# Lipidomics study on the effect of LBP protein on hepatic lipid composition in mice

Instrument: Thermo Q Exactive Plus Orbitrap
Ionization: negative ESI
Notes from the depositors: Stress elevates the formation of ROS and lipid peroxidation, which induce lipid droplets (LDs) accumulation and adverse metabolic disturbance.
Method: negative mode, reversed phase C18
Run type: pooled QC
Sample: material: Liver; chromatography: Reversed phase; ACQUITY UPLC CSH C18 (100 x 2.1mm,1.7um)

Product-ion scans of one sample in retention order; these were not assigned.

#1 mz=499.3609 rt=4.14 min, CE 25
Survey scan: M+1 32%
97.0645 7%, 125.0953 81%, 126.1001 6%, 174.9543 11%, 187.0955 46%,
199.9268 6%, 226.7936 23%, 243.1215 41%, 255.2315 100%, 261.1325 44%,
294.8877 44%, 304.9125 12%, 362.8777 10%, 385.0491 7%, 431.0613 6%,
456.0148 6%, 481.1733 7%, 499.3623 58%

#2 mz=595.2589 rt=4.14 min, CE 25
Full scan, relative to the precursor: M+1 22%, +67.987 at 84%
96.9580 3%, 142.9793 1%, 153.1142 1%, 174.9542 3%, 180.9099 5%,
195.0865 1%, 224.1784 1%, 254.9145 2%, 322.9010 2%, 465.3008 51%,
595.2589 100%

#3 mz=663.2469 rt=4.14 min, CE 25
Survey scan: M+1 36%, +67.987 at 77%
146.9597 3%, 174.9544 19%, 197.2002 2%, 227.2655 5%, 227.2899 2%,
241.1312 3%, 304.9145 2%, 322.8977 2%, 465.3007 21%, 595.2587 100%,
607.0933 2%

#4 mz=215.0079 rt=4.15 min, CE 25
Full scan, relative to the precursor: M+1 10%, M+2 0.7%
215.0078 100%, 215.0470 1%, 215.0569 1%

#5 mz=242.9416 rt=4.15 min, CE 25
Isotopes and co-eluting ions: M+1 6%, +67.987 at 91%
146.9592 28%, 174.9541 100%

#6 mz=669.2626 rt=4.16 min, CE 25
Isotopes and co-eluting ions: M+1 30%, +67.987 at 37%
112.9839 2%, 126.9030 4%, 159.0831 2%, 465.3010 100%, 533.2877 29%

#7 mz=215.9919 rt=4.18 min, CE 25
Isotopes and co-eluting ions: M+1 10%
144.0069 2%, 215.9915 100%

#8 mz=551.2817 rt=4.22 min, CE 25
80.9665 4%, 83.0071 4%, 130.8990 4%, 197.7633 4%, 234.8744 6%,
278.9141 27%, 346.8977 10%, 414.8868 5%, 466.2304 6%, 466.3041 100%,
551.2820 69%

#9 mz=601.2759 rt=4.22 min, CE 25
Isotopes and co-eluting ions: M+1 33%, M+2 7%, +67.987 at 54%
96.9581 4%, 227.0101 4%, 255.0264 2%, 465.3016 100%, 507.2849 4%,
521.3188 6%, 533.2863 21%

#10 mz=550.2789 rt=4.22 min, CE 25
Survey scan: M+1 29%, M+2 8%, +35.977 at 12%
96.9582 2%, 465.3011 100%, 466.3042 6%, 550.2778 70%

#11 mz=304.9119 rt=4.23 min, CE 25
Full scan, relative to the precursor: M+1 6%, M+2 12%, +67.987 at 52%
146.9593 18%, 158.9768 4%, 174.9541 100%, 304.9109 4%

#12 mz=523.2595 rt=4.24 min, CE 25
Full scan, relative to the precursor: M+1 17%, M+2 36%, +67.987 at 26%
91.8949 4%, 168.0356 4%, 174.9542 5%, 209.0222 4%, 465.3014 100%,
523.2606 61%

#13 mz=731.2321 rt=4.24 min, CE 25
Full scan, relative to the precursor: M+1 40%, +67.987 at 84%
121.0859 3%, 130.9946 5%, 174.9540 36%, 242.9396 5%, 271.8288 4%,
458.8106 5%, 465.3033 18%, 534.6743 4%, 595.2588 100%, 663.2445 10%,
679.1821 5%

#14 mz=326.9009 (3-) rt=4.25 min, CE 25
102.9472 15%, 106.6995 3%, 112.9837 5%, 146.9367 100%, 174.9543 7%,
190.9265 78%, 250.7304 3%, 254.8584 4%, 282.8514 10%, 298.8473 8%,
538.1256 4%, 668.1284 3%, 699.1206 4%, 771.1742 4%, 771.5897 4%,
912.6906 4%

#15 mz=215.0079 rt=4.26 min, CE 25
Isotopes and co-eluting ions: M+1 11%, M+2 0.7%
214.9592 1%, 215.0078 100%, 215.0465 1%, 215.0562 1%, 215.1257 1%

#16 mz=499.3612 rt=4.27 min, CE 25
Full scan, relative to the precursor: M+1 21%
125.0951 85%, 174.9533 14%, 187.0958 50%, 243.1216 38%, 250.8938 8%,
255.2313 100%, 261.1319 52%, 262.2692 6%, 278.9131 8%, 294.8855 34%,
304.9130 10%, 362.8746 8%, 499.3604 47%

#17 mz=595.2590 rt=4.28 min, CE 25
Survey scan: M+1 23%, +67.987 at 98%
91.9009 2%, 96.9583 5%, 106.9674 2%, 130.0526 2%, 174.9538 2%,
180.9107 6%, 322.9016 3%, 465.3005 55%, 481.3437 3%, 595.2586 100%

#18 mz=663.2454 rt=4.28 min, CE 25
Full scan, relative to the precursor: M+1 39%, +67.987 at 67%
75.9650 4%, 83.9460 4%, 112.9835 8%, 137.0451 4%, 174.9541 24%,
304.9113 8%, 329.6971 4%, 350.3969 4%, 390.8308 5%, 465.3002 25%,
595.2593 100%

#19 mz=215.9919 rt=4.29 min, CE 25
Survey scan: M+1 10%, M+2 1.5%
144.0071 2%, 157.8611 1%, 215.9914 100%

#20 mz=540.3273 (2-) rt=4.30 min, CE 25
78.6612 12%, 226.9369 35%, 255.2299 43%, 301.5246 27%, 301.5592 22%,
305.9245 13%, 333.0847 13%, 382.5718 13%, 463.5404 16%, 480.3067 100%,
530.1915 12%, 742.1379 13%, 982.3435 15%, 995.6765 15%

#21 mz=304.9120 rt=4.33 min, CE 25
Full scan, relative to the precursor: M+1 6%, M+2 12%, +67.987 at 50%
146.9593 16%, 158.9774 4%, 174.9541 100%, 304.9118 4%

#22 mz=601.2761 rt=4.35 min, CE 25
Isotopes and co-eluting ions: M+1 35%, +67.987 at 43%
170.2067 12%, 172.1756 10%, 251.1925 13%, 465.3031 100%, 515.9390 13%,
523.7416 12%, 533.2907 24%, 548.3678 14%

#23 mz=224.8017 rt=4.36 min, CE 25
126.9029 6%, 224.8014 100%

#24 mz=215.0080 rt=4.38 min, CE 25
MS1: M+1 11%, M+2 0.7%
214.9585 1%, 215.0078 100%, 215.0561 1%, 215.1256 1%

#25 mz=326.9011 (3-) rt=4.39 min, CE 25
76.4508 3%, 98.2589 4%, 102.9470 16%, 112.9838 6%, 146.9367 100%,
174.9537 7%, 190.9264 92%, 227.3271 6%, 227.3491 4%, 236.1788 3%,
254.8566 4%, 258.9118 4%, 282.8506 12%, 298.8433 6%, 301.5468 8%,
744.0120 3%, 941.8199 3%

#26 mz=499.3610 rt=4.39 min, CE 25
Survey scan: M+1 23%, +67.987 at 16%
97.0639 5%, 125.0953 82%, 164.9253 5%, 169.0847 7%, 174.9539 12%,
187.0956 52%, 219.8711 5%, 226.9653 6%, 243.1215 39%, 250.8940 9%,
255.2311 100%, 261.1328 47%, 294.8874 43%, 304.9131 6%, 320.9195 6%,
362.8761 12%, 430.8128 5%, 499.3598 38%

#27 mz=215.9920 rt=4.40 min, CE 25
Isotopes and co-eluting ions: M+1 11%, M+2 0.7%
144.0072 2%, 215.9914 100%

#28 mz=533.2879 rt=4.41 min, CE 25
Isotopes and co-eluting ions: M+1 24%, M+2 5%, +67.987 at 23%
174.9536 6%, 465.3007 100%, 533.2877 5%

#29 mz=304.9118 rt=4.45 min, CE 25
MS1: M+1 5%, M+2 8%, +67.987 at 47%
146.9593 18%, 158.9766 4%, 174.9541 100%, 304.9111 4%

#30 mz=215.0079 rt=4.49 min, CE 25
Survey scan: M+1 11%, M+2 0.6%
214.9594 1%, 214.9691 1%, 215.0078 100%, 215.0470 1%, 215.0571 1%,
215.1259 1%

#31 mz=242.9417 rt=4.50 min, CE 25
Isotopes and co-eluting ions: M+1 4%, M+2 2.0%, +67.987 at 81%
146.9592 28%, 174.9541 100%

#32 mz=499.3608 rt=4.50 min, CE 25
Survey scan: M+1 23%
125.0954 81%, 145.0767 7%, 158.9773 10%, 174.9543 18%, 187.0958 40%,
226.9646 11%, 229.1982 9%, 243.1215 33%, 250.8962 11%, 255.2307 100%,
261.1329 45%, 290.9814 7%, 294.8864 57%, 304.9106 8%, 362.8797 8%,
499.3604 35%

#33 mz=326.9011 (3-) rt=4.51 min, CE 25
87.6498 3%, 95.3592 3%, 102.9470 16%, 112.9841 3%, 136.9080 3%,
136.9886 3%, 146.9366 100%, 155.0260 3%, 174.9544 11%, 180.8970 5%,
185.6806 3%, 190.9264 90%, 200.6401 3%, 254.8561 4%, 282.8515 12%,
298.8457 7%, 812.9294 3%, 856.5872 3%

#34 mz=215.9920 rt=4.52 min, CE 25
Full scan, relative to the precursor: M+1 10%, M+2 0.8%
144.0072 2%, 215.9915 100%

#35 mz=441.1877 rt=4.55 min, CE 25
146.9597 3%, 158.9765 8%, 174.9283 2%, 174.9541 96%, 174.9794 2%,
184.9485 39%, 226.8416 3%, 226.8657 3%, 276.9196 2%, 304.9118 100%,
310.8668 2%, 395.1815 16%, 413.1920 4%, 441.1844 12%

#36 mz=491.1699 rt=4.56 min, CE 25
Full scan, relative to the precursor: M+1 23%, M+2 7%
216.9203 14%, 234.9308 100%, 460.7858 2%, 491.1681 13%

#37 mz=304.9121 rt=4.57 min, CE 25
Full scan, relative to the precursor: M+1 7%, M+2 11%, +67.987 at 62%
130.9819 2%, 146.9592 16%, 158.9766 6%, 174.9541 100%, 304.9118 4%

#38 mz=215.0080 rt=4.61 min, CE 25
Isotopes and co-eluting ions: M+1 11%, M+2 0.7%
214.9583 1%, 215.0079 100%, 215.0469 1%, 215.0565 1%, 215.1254 1%

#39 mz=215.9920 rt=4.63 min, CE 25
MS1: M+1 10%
144.0070 2%, 157.8611 1%, 215.9915 100%

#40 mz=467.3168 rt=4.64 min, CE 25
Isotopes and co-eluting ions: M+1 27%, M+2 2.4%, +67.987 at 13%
174.9550 3%, 182.9536 1%, 210.9481 7%, 228.9580 4%, 262.9349 3%,
421.1803 2%, 421.2368 1%, 439.1913 9%, 467.3161 100%

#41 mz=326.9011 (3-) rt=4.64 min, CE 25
77.3305 2%, 102.9468 15%, 136.9082 4%, 141.6785 3%, 146.9001 3%,
146.9366 100%, 171.7183 2%, 174.9541 9%, 180.8979 6%, 190.9264 96%,
223.9376 2%, 227.4880 5%, 258.9126 4%, 282.8528 12%, 298.8449 7%,
301.5429 6%

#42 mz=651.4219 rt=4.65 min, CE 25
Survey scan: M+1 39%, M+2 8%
174.9543 22%, 242.9417 20%, 294.8854 3%, 304.9116 5%, 310.8688 14%,
310.9281 8%, 326.1162 3%, 378.8554 20%, 378.9096 4%, 395.1827 100%,
395.2333 4%, 413.1943 28%, 446.8423 14%, 515.1463 8%, 651.4227 28%

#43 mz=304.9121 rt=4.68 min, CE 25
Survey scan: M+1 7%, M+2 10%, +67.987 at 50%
146.9591 18%, 158.9766 6%, 174.9540 100%, 304.9116 4%

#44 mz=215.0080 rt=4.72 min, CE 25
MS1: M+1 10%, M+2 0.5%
214.9583 1%, 215.0078 100%

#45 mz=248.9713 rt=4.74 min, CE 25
112.9838 99%, 136.9080 3%, 152.9152 3%, 180.9105 84%, 198.9208 4%,
248.9713 100%

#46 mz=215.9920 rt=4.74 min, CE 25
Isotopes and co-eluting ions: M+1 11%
144.0070 2%, 157.8609 1%, 215.9916 100%

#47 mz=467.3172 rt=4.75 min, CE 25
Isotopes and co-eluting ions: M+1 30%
110.9294 1%, 174.9544 9%, 184.9483 32%, 202.9600 2%, 210.9462 3%,
244.2538 1%, 262.9360 7%, 280.9398 1%, 421.1913 10%, 439.2022 6%,
467.3154 100%

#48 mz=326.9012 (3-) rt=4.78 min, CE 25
78.6687 3%, 102.9471 17%, 112.9839 5%, 116.9909 2%, 125.6000 2%,
136.9074 3%, 146.8999 4%, 146.9366 100%, 157.2145 2%, 174.9540 7%,
180.8975 4%, 190.9263 86%, 230.6058 3%, 254.8575 3%, 258.9135 3%,
282.8496 11%, 298.8466 7%, 860.8395 3%

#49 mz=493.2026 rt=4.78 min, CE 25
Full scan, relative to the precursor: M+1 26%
126.9026 6%, 158.9774 9%, 174.9543 29%, 182.9532 9%, 210.9475 90%,
228.9586 65%, 243.1231 5%, 278.9110 25%, 288.9350 69%, 294.8867 6%,
310.8694 7%, 414.9428 6%, 447.1996 29%, 465.2028 100%, 493.2005 25%

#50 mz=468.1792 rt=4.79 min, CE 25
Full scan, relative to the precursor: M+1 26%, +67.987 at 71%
99.9242 59%, 115.9189 52%, 116.9266 27%, 144.9219 30%, 168.0371 13%,
174.9547 15%, 175.9400 28%, 184.9487 100%, 263.9354 19%, 384.1942 24%,
397.1683 15%, 412.1888 82%, 414.2058 19%, 423.1821 26%, 424.1886 53%,
455.1723 55%, 468.1834 51%

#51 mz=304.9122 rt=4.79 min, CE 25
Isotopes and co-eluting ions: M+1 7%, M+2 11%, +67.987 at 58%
130.9817 3%, 146.9593 18%, 158.9768 7%, 174.9542 100%, 304.9121 4%

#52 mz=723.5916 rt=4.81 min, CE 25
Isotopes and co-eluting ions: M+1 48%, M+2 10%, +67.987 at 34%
283.2621 100%, 284.2659 5%, 723.5911 24%

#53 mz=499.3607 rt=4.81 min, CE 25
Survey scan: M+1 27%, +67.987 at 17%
97.0641 10%, 125.0954 96%, 158.9768 25%, 174.9535 20%, 187.0951 54%,
213.1105 8%, 226.9645 27%, 243.1217 49%, 255.2312 100%, 261.1326 52%,
278.9135 14%, 294.8883 52%, 304.9108 10%, 362.8788 27%, 499.3610 51%

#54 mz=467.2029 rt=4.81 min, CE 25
79.9920 3%, 130.9987 3%, 156.9542 3%, 165.0043 3%, 174.9542 26%,
184.9484 100%, 262.9354 23%, 291.9908 3%, 353.0062 3%, 387.9934 4%,
421.1917 32%, 439.2070 13%, 467.2039 21%

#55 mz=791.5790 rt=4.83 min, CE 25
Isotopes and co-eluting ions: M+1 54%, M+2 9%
77.0039 5%, 227.2267 11%, 283.2623 100%, 403.8452 4%, 723.5936 73%,
736.3173 4%

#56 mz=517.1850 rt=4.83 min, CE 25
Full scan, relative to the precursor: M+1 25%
77.9081 2%, 109.0283 2%, 110.9293 3%, 118.0400 2%, 122.8920 2%,
174.9544 8%, 197.0398 2%, 211.8182 2%, 216.9203 14%, 234.9039 4%,
234.9310 100%, 312.8668 4%, 517.1838 15%

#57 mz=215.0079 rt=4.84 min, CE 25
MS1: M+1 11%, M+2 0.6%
215.0079 100%, 215.0469 1%, 215.0568 1%, 215.1272 1%

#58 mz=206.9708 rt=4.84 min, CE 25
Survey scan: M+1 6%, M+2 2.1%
118.9911 16%, 162.9809 100%, 206.9708 45%

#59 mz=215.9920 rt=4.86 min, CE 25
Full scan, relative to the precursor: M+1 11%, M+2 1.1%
144.0072 2%, 157.8612 1%, 215.9915 100%

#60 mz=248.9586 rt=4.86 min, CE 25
112.9838 100%, 136.9078 4%, 152.9155 3%, 180.9105 81%, 180.9708 2%,
198.9214 4%, 220.9022 2%

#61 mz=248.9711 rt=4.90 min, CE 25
112.9838 100%, 136.9080 4%, 152.9156 4%, 180.9105 81%, 180.9712 2%,
198.9214 5%, 248.9713 96%

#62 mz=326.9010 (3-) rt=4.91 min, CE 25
75.8403 3%, 84.9117 3%, 102.9469 16%, 112.9840 6%, 140.4476 3%,
144.8783 3%, 146.9366 100%, 168.0281 3%, 169.9635 3%, 174.9542 10%,
180.8976 4%, 190.9265 91%, 201.9393 3%, 282.8506 11%, 298.8455 5%,
301.5392 6%, 592.8665 3%, 744.8505 3%

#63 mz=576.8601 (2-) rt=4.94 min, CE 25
105.5479 4%, 140.0101 16%, 150.7123 5%, 158.7370 5%, 174.9535 11%,
227.3338 10%, 248.3376 6%, 270.9325 5%, 301.5204 6%, 301.5534 8%,
304.9117 60%, 310.8672 5%, 319.8314 5%, 372.8996 6%, 381.4823 4%,
440.8226 22%, 508.3519 100%, 1132.9025 5%

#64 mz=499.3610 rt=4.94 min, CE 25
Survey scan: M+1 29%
77.9832 7%, 125.0954 97%, 158.9765 11%, 164.9252 9%, 169.0587 7%,
174.9543 18%, 187.0957 53%, 226.9632 13%, 229.7708 7%, 243.1226 41%,
250.8950 13%, 255.2308 100%, 261.1317 50%, 278.9142 9%, 294.8865 58%,
304.9114 15%, 362.8760 10%, 499.3624 53%

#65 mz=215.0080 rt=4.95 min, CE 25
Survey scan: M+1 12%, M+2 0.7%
214.9584 1%, 215.0078 100%, 215.0467 1%, 215.0560 1%, 215.1253 1%

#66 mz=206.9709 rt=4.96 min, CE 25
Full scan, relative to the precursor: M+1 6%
118.9911 15%, 162.9810 100%, 206.9708 43%

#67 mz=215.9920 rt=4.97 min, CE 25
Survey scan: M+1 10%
144.0070 2%, 215.9918 100%

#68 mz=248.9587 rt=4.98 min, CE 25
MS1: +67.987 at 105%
112.9838 100%, 136.9084 3%, 152.9159 3%, 180.9105 80%, 180.9712 2%,
198.9210 5%, 220.9032 2%

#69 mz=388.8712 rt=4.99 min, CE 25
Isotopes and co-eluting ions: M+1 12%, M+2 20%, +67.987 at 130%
86.8761 4%, 146.9590 6%, 174.9542 100%, 184.9482 4%, 276.8949 11%

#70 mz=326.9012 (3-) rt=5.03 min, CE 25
92.2841 3%, 102.9471 14%, 112.9837 3%, 131.8976 3%, 136.5028 3%,
146.8991 3%, 146.9367 100%, 155.1874 3%, 174.9539 6%, 190.9265 85%,
258.9124 5%, 282.8507 12%, 298.8469 4%, 559.2884 3%, 739.1321 4%

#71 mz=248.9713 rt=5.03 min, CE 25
112.9838 100%, 136.9079 3%, 152.9160 3%, 180.9105 83%, 198.9209 4%,
248.9713 95%

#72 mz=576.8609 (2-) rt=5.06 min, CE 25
76.8033 9%, 110.9262 13%, 147.7567 9%, 174.9540 15%, 263.7632 10%,
294.8901 16%, 304.9115 100%, 372.8978 18%, 440.8254 50%, 508.3515 73%,
734.2740 12%

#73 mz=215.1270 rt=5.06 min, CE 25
214.9583 1%, 215.0078 100%, 215.0464 1%, 215.1260 1%

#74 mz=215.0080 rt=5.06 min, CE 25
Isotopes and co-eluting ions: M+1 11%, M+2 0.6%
214.9586 1%, 215.0078 100%, 215.0465 1%, 215.0562 1%, 215.1256 1%
